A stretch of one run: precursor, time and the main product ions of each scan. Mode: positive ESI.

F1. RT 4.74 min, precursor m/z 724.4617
       m/z    rel_int
  102.1289         63
  103.1308         22
  104.1351          5
  566.2436          7
  567.2483          6
  621.2996         14
  622.3042         25
  622.3293          4
  623.3156        100
  683.2415         30

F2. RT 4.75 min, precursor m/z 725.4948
       m/z    rel_int
  102.1270          2
  103.1354          1
  623.3062          1
  624.3163          1
  624.3369          1
  643.2876         27
  725.4929        100

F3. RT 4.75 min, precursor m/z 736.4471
       m/z    rel_int
  116.1431         41
  135.0786          3
  179.1078          3
  221.1160          4
  241.1456          3
  547.4712          3
  621.2966          2
  623.3331          4
  719.5226          3
  736.4441        100

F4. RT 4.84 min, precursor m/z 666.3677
       m/z    rel_int
  133.0862          2
  453.1199          3
  509.1847          8
  565.2438          5
  621.3107         48
  648.4207          3
  648.4581          2
  649.4344          5
  649.4586          3
  666.3671        100

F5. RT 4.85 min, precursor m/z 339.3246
       m/z    rel_int
   57.0726         16
   71.0925          9
   98.9765          4
  100.1175          5
  127.0878         12
  158.9974         14
  256.9662         20
  267.2583         20
  279.0584         14
  339.3269        100

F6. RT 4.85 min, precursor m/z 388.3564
       m/z    rel_int
  105.0715          3
  122.0924         16
  129.0557         27
  284.2911         15
  371.2301        100
  371.3134         23

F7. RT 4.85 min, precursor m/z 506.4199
       m/z    rel_int
   88.0771         36
   88.1131        100
  100.1098          5

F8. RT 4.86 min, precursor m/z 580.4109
       m/z    rel_int
   57.0726          4
  121.0676          3
  165.0904          3
  191.1068          1
  221.1419          1
  277.2213          2
  431.7393          3
  487.7930          3
  567.3863          1
  580.4106        100

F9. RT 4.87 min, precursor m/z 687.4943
       m/z    rel_int
   59.0664          3
  346.0784          4
  627.3135         77
  646.2979          7
  687.5016        100

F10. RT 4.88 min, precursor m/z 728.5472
       m/z    rel_int
  100.1114          3
  197.1873          2
  643.2802          4
  684.2973          5
  728.5457        100

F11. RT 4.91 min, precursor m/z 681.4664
       m/z    rel_int
  271.2080          1
  453.1290          2
  479.1744          3
  509.1736          3
  509.1928          2
  535.2374          2
  565.2482         14
  591.2998          2
  621.3050         65
  681.4692        100

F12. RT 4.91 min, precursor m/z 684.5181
       m/z    rel_int
   55.0565          1
   59.0699          2
   83.0893          1
  100.1136          5
  624.3169          5
  643.2922         65
  684.5168        100

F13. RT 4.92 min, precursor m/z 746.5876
       m/z    rel_int
   88.1172          5
  100.1145          5
  184.0723          3
  227.1162          2
  227.1332          4
  303.1957          7
  383.2524          1
  383.2641          4
  574.5027         11
  746.5926        100

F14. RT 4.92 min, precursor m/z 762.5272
       m/z    rel_int
   88.1150          4
  220.1878          3
  399.2477         18
  573.4807        100
  762.5233         97

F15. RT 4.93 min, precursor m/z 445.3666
       m/z    rel_int
  210.1227          5
  316.1860         41
  428.3052        100
  428.3224         21

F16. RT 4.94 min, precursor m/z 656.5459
       m/z    rel_int
  119.0852          9
  359.1907          8
  359.2068          8
  471.3462          9
  527.3906          9
  591.8817          6
  639.4235         24
  639.4426          7
  639.5135         26
  656.5513        100

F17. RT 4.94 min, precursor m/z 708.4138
       m/z    rel_int
   88.0777          2
   88.1138         24
  133.0849          3
  177.1114          3
  277.2173          8
  579.3468          2
  691.4515         10
  691.4745         10
  706.1645          3
  708.4102        100

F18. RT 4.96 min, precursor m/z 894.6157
       m/z    rel_int
  133.0894          1
  273.2206          2
  834.4360         11
  894.6131        100

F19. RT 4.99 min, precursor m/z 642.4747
       m/z    rel_int
  105.0705         33
  121.0644         15
  625.4003        100
  625.4259         23
  642.4666         91

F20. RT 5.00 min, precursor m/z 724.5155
       m/z    rel_int
  100.1124          3
  102.1251          4
  683.2117          8
  724.5190        100

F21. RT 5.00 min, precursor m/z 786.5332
       m/z    rel_int
  171.0828          5
  184.0696          8
  565.3601          7
  600.5241          7
  652.4170         10
  693.9708          7
  768.5073          5
  768.5543          5
  769.4975         10
  786.5312        100

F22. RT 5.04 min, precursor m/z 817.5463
       m/z    rel_int
  163.1111          6
  179.1068          5
  219.1747         25
  470.2256          6
  576.2681          8
  632.3301         13
  688.3903         19
  744.4527         13
  800.5242         11
  817.5435        100

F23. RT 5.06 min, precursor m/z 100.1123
       m/z    rel_int
   53.0388          1
   53.0480          2
   54.8921          1
   55.0571        100
   58.0654          4
   83.0871         88
  100.1148         90

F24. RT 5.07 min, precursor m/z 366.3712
       m/z    rel_int
   88.0780          3
   88.1109         10
  100.1214          3
  279.0864          8
  279.0954         16
  284.2933         26
  366.3736        100

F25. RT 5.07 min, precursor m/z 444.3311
       m/z    rel_int
   89.0560          2
  121.0672          7
  133.0847          6
  177.1180          2
  209.1111          6
  233.1906          2
  315.1812         34
  427.3010         71
  427.3740          2
  444.3366        100

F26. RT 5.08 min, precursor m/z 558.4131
       m/z    rel_int
   57.0716          1
  121.0639          3
  151.0803          2
  165.0909         10
  177.0944          2
  179.0727          8
  233.1863          1
  291.1945          2
  317.1362         22
  558.4124        100

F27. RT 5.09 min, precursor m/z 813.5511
       m/z    rel_int
  133.0819          2
  277.2129          1
  425.1942          4
  488.3790          3
  624.4958          2
  813.5528        100

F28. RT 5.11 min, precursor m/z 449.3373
       m/z    rel_int
   59.0622        100
  350.3343         97

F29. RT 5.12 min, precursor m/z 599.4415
       m/z    rel_int
   59.0575          1
  313.2809          4
  599.4373        100

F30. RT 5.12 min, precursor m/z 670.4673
       m/z    rel_int
  100.1124          7
  119.0875         37
  385.2891         10
  385.3071         19
  517.7128         33
  519.3536         22
  653.4376         87
  653.4742        100
  653.4885         25
  670.4748         70

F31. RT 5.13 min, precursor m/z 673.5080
       m/z    rel_int
  169.0678         55
  245.1910         88
  277.2209         47
  319.1597        100
  338.1572         39
  639.3275         71

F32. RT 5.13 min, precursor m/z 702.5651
       m/z    rel_int
   88.1152        100
  100.1129         22
  184.0774         37

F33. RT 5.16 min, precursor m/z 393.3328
       m/z    rel_int
   57.0760          9
  149.0242        100
  150.0260         96
  151.0269         93
  168.0326         11
  169.0450          8
  245.0000         14
  271.9449         19
  272.8813         19
  272.9385          5

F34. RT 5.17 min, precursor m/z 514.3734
       m/z    rel_int
   88.1142          2
  119.0845          2
  121.0665         12
  415.2112         18
  514.3671        100

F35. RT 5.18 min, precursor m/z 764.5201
       m/z    rel_int
  143.1577         13
  144.1604          3
  244.1744          3
  427.3060          4
  444.3146          3
  575.5067        100
  579.5347         18
  746.5068          5
  747.4933          5
  747.5375         12

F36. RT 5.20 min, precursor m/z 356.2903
       m/z    rel_int
  121.0688         26
  165.0919          5
  227.1253        100

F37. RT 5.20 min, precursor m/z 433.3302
       m/z    rel_int
   71.0875         17
   85.1046         27
   99.1143          5
  127.1465         11
  149.0213         52
  275.1748         12
  433.3355        100

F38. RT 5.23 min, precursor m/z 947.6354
       m/z    rel_int
  133.0813          1
  277.2143          4
  647.4406          3
  655.4126          3
  708.4816          4
  947.6396        100

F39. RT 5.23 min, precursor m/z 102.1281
       m/z    rel_int
   58.0713          1
   60.0475         19
   60.0837         21
   74.0976          2
  102.1297        100

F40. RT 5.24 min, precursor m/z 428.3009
       m/z    rel_int
   88.1183        100
  102.1289         18
  271.1420         58
  271.1594         29

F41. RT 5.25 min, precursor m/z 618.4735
       m/z    rel_int
   88.0743          1
  121.0632          2
  135.0805          2
  289.2104          6
  618.4713        100

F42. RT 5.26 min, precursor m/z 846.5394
       m/z    rel_int
  219.1745         12
  286.1915          3
  555.2856         14
  611.3403          5
  717.3928          4
  759.3907          4
  773.4529         19
  801.5080          5
  829.4980          6
  846.5334        100

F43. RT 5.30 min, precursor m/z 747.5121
       m/z    rel_int
  575.5047         82
  747.5068        100

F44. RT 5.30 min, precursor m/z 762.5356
       m/z    rel_int
  165.0906          1
  219.1749         14
  220.1802          5
  303.2284          2
  575.5005          1
  633.3358          8
  689.3978          6
  689.4225          5
  745.4440          7
  762.5320        100

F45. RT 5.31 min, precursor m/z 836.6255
       m/z    rel_int
  177.1186          3
  493.3949          3
  537.4075          4
  649.5314          5
  650.5259         19
  651.5107         15
  651.5354         33
  819.5785         12
  819.6113          9
  836.6193        100

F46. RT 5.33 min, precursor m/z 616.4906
       m/z    rel_int
   57.0694          4
  165.0975          5
  616.4893        100

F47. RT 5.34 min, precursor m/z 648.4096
       m/z    rel_int
  151.0774          6
  165.0909         11
  630.3782          5
  630.4083         19
  648.4157        100

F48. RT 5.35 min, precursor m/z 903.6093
       m/z    rel_int
  277.2071          2
  339.2915          2
  341.2924          2
  620.4384          2
  625.5251         20
  626.5204        100
  664.4677          2
  691.4589          3
  886.5493         21
  903.5978         77

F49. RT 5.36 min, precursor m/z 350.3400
       m/z    rel_int
  350.0653          5
  350.1802         54
  350.2151         16
  350.3387        100

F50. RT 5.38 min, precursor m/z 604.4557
       m/z    rel_int
  604.2532         13
  604.3578         36
  604.4022        100
  604.4521         58
  604.4937          5

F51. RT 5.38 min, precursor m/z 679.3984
       m/z    rel_int
   59.0622          7
  679.3909        100

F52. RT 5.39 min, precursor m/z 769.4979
       m/z    rel_int
  769.2078         29
  769.3899         31
  769.4919        100
  769.5255         38
  769.5573         23
  769.5864          6
  769.6169          4

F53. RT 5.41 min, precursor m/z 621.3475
       m/z    rel_int
  133.0835          2
  239.0821          5
  277.2145          3
  322.2432          3
  335.1775          2
  415.1748          7
  509.1800          5
  603.4177          8
  604.4125          8
  621.3392        100

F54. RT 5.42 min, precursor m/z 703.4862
       m/z    rel_int
  643.3006         11
  643.3328         11
  703.4872        100

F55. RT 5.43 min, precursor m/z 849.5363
       m/z    rel_int
  219.1725        100
  219.1830         15
  582.3552         75
  841.0086         90

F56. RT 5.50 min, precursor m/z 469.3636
       m/z    rel_int
  469.3286        100
  469.3643         29
  469.3858         31
  469.4165          3

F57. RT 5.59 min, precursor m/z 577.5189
       m/z    rel_int
   89.0613          9
  133.0838          9
  165.0887          6
  177.1147          7
  233.1908          9
  277.2165         14
  278.2224         17
  448.2668         12
  560.3865        100
  577.5171         68

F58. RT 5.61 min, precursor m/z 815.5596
       m/z    rel_int
  219.1741          9
  632.4542          4
  815.5566        100

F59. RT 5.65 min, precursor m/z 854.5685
       m/z    rel_int
  184.0730         18
  526.3246          1
  577.5172         12
  837.5122          2
  837.5698          1
  851.8459          1
  854.5640        100

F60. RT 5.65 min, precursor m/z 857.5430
       m/z    rel_int
   74.0957          1
   86.1047          1
  184.0757          7
  186.0768          5
  579.5316        100
  857.5539         37

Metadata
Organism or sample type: Rattus norvegicus
Study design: Rats selectively bred for low (LCR) or high (HCR) running capacity were sampled at rest or after 10 minutes of exercise. Mitochondria isolated from gastrocnemius muscle were profiled by lipidomics-style LC-MS. The design compares exercise versus rest and the two lines.
Treatment: rest (no exercise)
Method: positive mode
Strain: low capacity runner (LCR)
Material: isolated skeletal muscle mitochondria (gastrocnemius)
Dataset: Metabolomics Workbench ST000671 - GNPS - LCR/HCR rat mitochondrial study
